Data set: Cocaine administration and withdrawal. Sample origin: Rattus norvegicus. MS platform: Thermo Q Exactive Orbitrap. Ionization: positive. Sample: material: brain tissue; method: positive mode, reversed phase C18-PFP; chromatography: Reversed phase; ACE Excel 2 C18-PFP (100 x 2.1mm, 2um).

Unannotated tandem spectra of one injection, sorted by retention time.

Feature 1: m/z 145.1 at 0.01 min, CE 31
85.1	100
127.1	51
86.1	7
103.2	5
99.1	5

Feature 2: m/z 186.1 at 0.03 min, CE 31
170.0	100
167.1	59
169.1	52
110.1	43
168.2	35
142.9	18
120.1	13
157.2	13
123.2	12
139.2	11

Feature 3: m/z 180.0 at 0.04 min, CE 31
163.2	100
162.1	51
133.1	48
134.1	44
152.1	23
161.1	18
138.2	14
135.1	13
151.0	10
105.2	6

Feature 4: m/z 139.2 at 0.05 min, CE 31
121.1	100
83.1	9
95.1	7
81.2	4

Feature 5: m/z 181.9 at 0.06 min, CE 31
134.1	100
133.1	52
135.1	47
164.1	22
163.3	16
138.2	15
154.1	8
136.1	6
162.1	4

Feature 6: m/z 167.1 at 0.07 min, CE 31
121.2	100
149.1	86
120.1	57
139.2	36
138.1	33
148.2	23
123.2	20
107.2	16
125.2	14
150.1	13

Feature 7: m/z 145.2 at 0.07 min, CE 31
85.1	100
127.1	50
86.1	7
99.1	5
103.2	4

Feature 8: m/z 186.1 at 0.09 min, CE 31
170.0	100
167.1	54
169.0	52
110.2	37
168.0	24
142.9	18
157.1	14
120.1	13
139.1	11
123.3	10

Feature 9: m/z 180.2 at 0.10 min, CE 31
163.1	100
134.1	94
133.2	65
162.1	44
135.1	23
152.1	18
138.2	18
161.2	13
151.1	8
164.2	5

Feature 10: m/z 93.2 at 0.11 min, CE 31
75.1	100
57.2	9

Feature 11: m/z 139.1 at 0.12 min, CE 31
121.2	100
95.1	8
83.1	7

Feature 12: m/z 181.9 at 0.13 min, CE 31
134.1	100
133.2	49
135.1	39
164.0	23
163.3	16
138.2	12
154.1	9
136.1	7
165.1	4

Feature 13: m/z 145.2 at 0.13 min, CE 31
85.1	100
127.1	51
86.1	6
103.1	5

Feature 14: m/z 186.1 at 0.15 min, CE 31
170.0	100
167.1	56
169.1	53
110.2	44
168.3	38
143.0	17
157.2	13
139.1	12
95.1	11
104.1	11

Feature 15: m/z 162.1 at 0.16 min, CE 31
144.0	100
145.1	57
143.1	42
119.1	29
132.1	22
117.1	17
133.1	17
105.1	16
121.2	13
116.1	13

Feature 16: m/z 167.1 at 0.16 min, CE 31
121.2	100
149.1	99
120.1	52
139.1	43
138.2	21
150.1	19
148.2	17
123.1	17
125.2	14
124.1	11

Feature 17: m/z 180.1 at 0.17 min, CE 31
163.1	100
134.1	63
133.1	47
162.0	38
152.1	17
135.1	15
138.2	14
161.1	11
151.1	8

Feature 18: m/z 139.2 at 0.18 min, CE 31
121.1	100
83.2	9
95.2	8
81.2	4

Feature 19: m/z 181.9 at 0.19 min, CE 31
134.1	100
133.1	43
135.1	40
164.0	28
163.2	14
138.2	13
154.1	9
136.1	6
165.1	5
153.2	4

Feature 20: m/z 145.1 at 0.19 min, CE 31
85.1	100
127.1	51
86.1	6
103.1	5
99.2	4

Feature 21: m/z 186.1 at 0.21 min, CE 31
170.1	100
167.1	59
169.1	51
110.1	40
168.2	33
139.2	12
143.1	12
120.1	11
104.1	10
157.2	10

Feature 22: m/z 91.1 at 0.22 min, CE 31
73.2	100
72.1	6

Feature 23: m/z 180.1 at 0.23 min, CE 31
163.0	100
134.1	64
133.2	51
162.1	41
152.1	24
135.1	18
138.2	18
161.2	13
151.0	10
132.1	5

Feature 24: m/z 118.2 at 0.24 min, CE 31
72.1	100
100.1	39
101.2	19
90.1	12
75.0	11
118.1	10
99.1	8
71.1	6
91.2	5
59.2	5

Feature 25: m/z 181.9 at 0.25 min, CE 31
134.1	100
133.1	53
135.1	44
164.0	36
163.1	12
138.2	11
154.1	11
136.2	5
153.1	4

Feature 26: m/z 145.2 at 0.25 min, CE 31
85.1	100
127.1	47
86.1	6
103.2	5

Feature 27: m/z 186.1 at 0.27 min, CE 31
170.0	100
167.1	53
169.0	49
110.1	34
168.1	24
143.0	18
139.1	13
120.0	11
157.1	11
123.1	10

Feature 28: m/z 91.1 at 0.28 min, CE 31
73.2	100

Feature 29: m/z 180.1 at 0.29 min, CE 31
163.1	100
134.1	55
133.2	53
162.1	38
152.1	19
138.2	15
161.2	13
135.2	12
151.0	11
132.3	7

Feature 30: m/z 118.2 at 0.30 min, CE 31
72.1	100
100.2	38
101.2	14
90.2	13
118.1	9
75.0	8
99.1	7
59.3	5
87.1	4
